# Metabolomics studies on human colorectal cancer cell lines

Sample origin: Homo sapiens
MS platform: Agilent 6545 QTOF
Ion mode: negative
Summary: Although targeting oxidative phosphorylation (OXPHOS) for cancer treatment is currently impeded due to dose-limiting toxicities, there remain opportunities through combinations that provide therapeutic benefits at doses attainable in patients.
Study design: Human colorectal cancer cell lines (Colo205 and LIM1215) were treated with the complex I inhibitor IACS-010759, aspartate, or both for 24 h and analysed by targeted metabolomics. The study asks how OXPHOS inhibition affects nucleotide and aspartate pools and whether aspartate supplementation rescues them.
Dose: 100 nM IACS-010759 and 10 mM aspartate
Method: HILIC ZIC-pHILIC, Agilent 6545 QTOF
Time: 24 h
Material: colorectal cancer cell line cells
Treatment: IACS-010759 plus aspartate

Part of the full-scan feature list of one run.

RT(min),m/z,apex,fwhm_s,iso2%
13.62,294.903,2.0e3,49,-
13.62,234.954,1.9e3,45,-
13.63,435.105,3.8e3,8,-
13.63,257.937,2.1e3,8,-
13.66,204.087,4.0e3,20,-
13.66,300.039,3.3e3,24,-
13.66,581.956,2.2e3,243,-
13.66,138.019,2.1e3,13,-
13.67,115.921,5.4e3,224,-
13.67,120.053,4.7e3,5,-
13.68,352.097,7.3e3,4,-
13.68,694.958,2.3e3,106,-
13.68,300.060,2.1e3,10,-
13.69,331.000,3.5e3,5,-
13.70,252.034,2.4e3,62,-
13.71,249.485,1.9e3,5,-
13.73,320.894,2.1e3,64,-
13.73,233.924,1.9e3,30,-
13.74,189.032,2.4e3,28,-
13.74,138.942,2.4e3,101,-
13.74,373.082,2.3e3,22,-
13.74,310.900,2.1e3,24,-
13.74,329.116,1.9e3,80,-
13.75,233.075,1.9e3,5,-
13.76,325.205,2.3e3,18,-
13.77,204.913,3.0e3,39,-
13.78,189.076,2.4e3,59,-
13.78,353.100,2.1e3,6,-
13.79,191.017,2.0e3,28,-
13.80,173.082,3.4e3,24,-
13.80,789.987,1.9e3,69,-
13.82,281.002,2.9e3,36,-
13.82,416.111,2.4e3,19,-
13.85,120.053,4.9e3,12,-
13.86,132.923,5.4e3,218,-
13.88,156.945,2.2e3,17,-
13.92,560.899,6.2e3,6,-
13.92,159.081,4.7e3,26,-
13.92,326.051,1.9e3,15,-
13.94,418.097,2.7e3,3,-
13.95,296.073,5.3e3,22,-
13.95,143.047,3.6e3,48,-
13.95,233.077,3.0e3,26,-
13.98,144.061,1.9e3,91,-
14.00,379.930,1.9e3,31,-
14.01,117.089,3.7e3,17,-
14.02,117.075,6.2e3,21,-
14.02,156.065,2.5e3,15,-
14.02,290.057,1.8e3,20,-
14.03,290.036,3.2e3,22,-
14.03,296.094,2.4e3,17,-
14.04,331.000,2.4e3,16,-
14.04,250.976,1.9e3,11,-
14.05,149.060,7.7e3,20,-
14.05,255.132,2.2e3,18,-
14.06,373.087,2.1e3,7,-
14.06,116.928,2.0e3,38,-
14.07,105.020,2.6e3,15,-
14.09,435.106,2.8e3,18,-
14.09,220.936,2.1e3,27,-
14.10,494.993,2.1e3,5,-
14.11,344.999,3.0e3,187,-
14.11,418.099,2.6e3,26,-
14.11,310.899,1.9e3,10,-
14.13,373.082,2.0e3,16,-
14.15,167.071,4.9e3,30,-
14.16,295.002,1.9e3,11,-
14.19,352.097,6.0e3,6,-
14.19,205.076,4.5e3,16,-
14.19,122.982,3.3e3,71,-
14.20,122.968,5.2e3,117,-
14.20,444.995,3.0e3,6,-
14.21,188.939,4.3e3,97,-
14.21,177.056,2.7e3,32,-
14.21,211.079,2.4e3,28,-
14.22,298.913,1.9e3,24,-
14.23,205.081,3.7e3,15,-
14.25,212.023,8.9e3,18,-
14.25,177.040,5.4e3,26,-
14.25,211.061,4.9e3,24,-
14.25,212.041,4.3e3,22,-
14.25,87.009,2.5e3,36,-
14.27,189.034,2.6e3,16,-
14.27,175.061,2.3e3,14,-
14.27,310.902,2.2e3,17,-
14.28,394.997,3.7e3,22,-
14.28,416.111,2.3e3,26,-
14.33,560.899,6.6e3,12,-
14.33,167.087,2.9e3,26,-
14.33,603.987,1.9e3,8,-
14.35,96.989,2.9e3,7,-
14.35,281.002,2.8e3,15,-
14.35,174.972,2.4e3,11,-
14.36,288.020,1.9e3,24,-
14.37,251.119,2.4e3,19,-
14.37,139.016,2.3e3,35,-
14.38,251.100,4.6e3,19,-
14.38,175.067,2.4e3,4,-
14.39,115.073,2.1e3,20,-
14.40,562.899,3.8e3,9,-
14.42,247.448,2.2e3,9,-
14.45,198.971,3.5e3,188,-
14.45,267.050,1.9e3,18,-
14.48,247.454,2.1e3,5,-
14.49,115.059,4.0e3,20,-
14.51,173.081,2.5e3,26,-
14.55,378.096,2.6e3,20,-
14.55,191.017,2.0e3,26,-
14.57,544.990,2.0e3,7,-
14.58,287.071,8.5e3,26,-
14.59,335.012,6.3e3,26,-
14.60,560.899,5.9e3,14,-
14.60,288.054,2.7e3,14,-
14.60,309.996,2.0e3,26,-
14.62,120.053,5.1e3,39,-
14.62,279.072,2.3e3,9,-
14.63,333.994,3.6e3,26,-
14.63,334.016,2.1e3,26,-
14.64,238.007,8.5e3,23,-
14.64,111.033,5.4e3,26,-
14.64,238.024,4.2e3,23,-
14.64,279.052,4.2e3,16,-
14.64,194.996,2.1e3,11,-
14.64,388.969,2.0e3,28,-
14.64,220.007,2.0e3,18,-
14.65,137.049,3.5e3,22,-
14.66,75.009,6.7e3,22,-
14.66,386.972,5.6e3,23,-
14.66,444.996,3.2e3,11,-
14.66,117.033,2.5e3,22,-
14.67,75.020,3.6e3,22,-
14.67,418.098,3.0e3,5,-
14.67,386.994,2.6e3,21,-
14.68,295.084,6.6e3,15,-
14.68,317.002,5.7e3,24,-
14.68,117.019,4.5e3,22,-
14.68,295.104,3.7e3,7,-
14.68,315.984,3.3e3,24,-
14.69,309.014,6.3e3,24,-
14.69,294.087,2.3e3,16,-
14.69,130.023,2.0e3,32,-
14.71,240.005,3.3e3,16,-
14.73,85.041,7.9e3,29,-
14.77,241.004,2.5e3,24,-
14.78,151.076,4.9e3,24,-
14.78,331.000,2.1e3,7,-
14.80,181.085,6.3e3,22,-
14.80,255.035,2.4e3,23,-
14.80,245.918,2.2e3,57,-
14.80,148.040,2.2e3,24,-
14.81,202.067,3.1e3,25,-
14.82,383.121,6.6e3,16,-
14.82,140.071,2.7e3,44,-
14.82,405.103,2.1e3,16,-
14.82,138.019,1.9e3,17,-
14.84,101.025,3.7e3,24,-
14.84,308.012,2.2e3,31,-
14.84,101.037,2.1e3,23,-
14.85,139.014,1.9e3,18,-
14.85,353.101,1.9e3,23,-
14.86,167.021,8.8e3,20,-
14.87,202.048,6.4e3,26,-
14.87,246.046,3.9e3,17,-
14.87,394.997,3.9e3,127,-
14.87,435.106,3.1e3,22,-
14.87,383.143,3.0e3,18,-
14.87,192.030,2.0e3,22,-
14.89,242.040,2.7e3,25,-
14.89,203.055,2.7e3,23,-
14.89,246.065,2.5e3,7,-
14.89,326.033,2.5e3,7,-
14.90,167.037,4.7e3,20,-
14.90,247.451,2.2e3,9,-
14.91,78.967,3.2e3,13,-
14.91,572.078,2.0e3,22,-
14.92,354.053,8.5e3,21,-
14.93,305.044,2.6e3,37,-
14.93,181.006,2.0e3,45,-
14.95,137.987,8.4e3,147,-
14.95,170.998,6.9e3,52,-
14.95,138.001,4.1e3,142,-
14.95,189.076,2.2e3,39,-
14.96,71.024,6.0e3,30,-
14.96,149.060,3.1e3,21,-
14.96,189.035,2.6e3,24,-
14.98,149.045,6.8e3,20,-
14.98,233.039,2.2e3,50,-
14.99,235.953,5.6e3,147,-
14.99,353.100,2.6e3,11,-
15.02,544.991,2.0e3,7,-
15.03,444.994,2.8e3,11,-
15.03,189.032,2.2e3,8,-
15.03,329.117,1.9e3,30,-
15.04,300.043,2.3e3,12,-
15.04,411.113,2.0e3,21,-
15.06,239.157,3.0e3,47,-
15.07,252.065,4.2e3,17,-
15.07,239.000,2.4e3,9,-
15.08,174.971,4.1e3,18,-
15.08,211.001,2.6e3,20,-
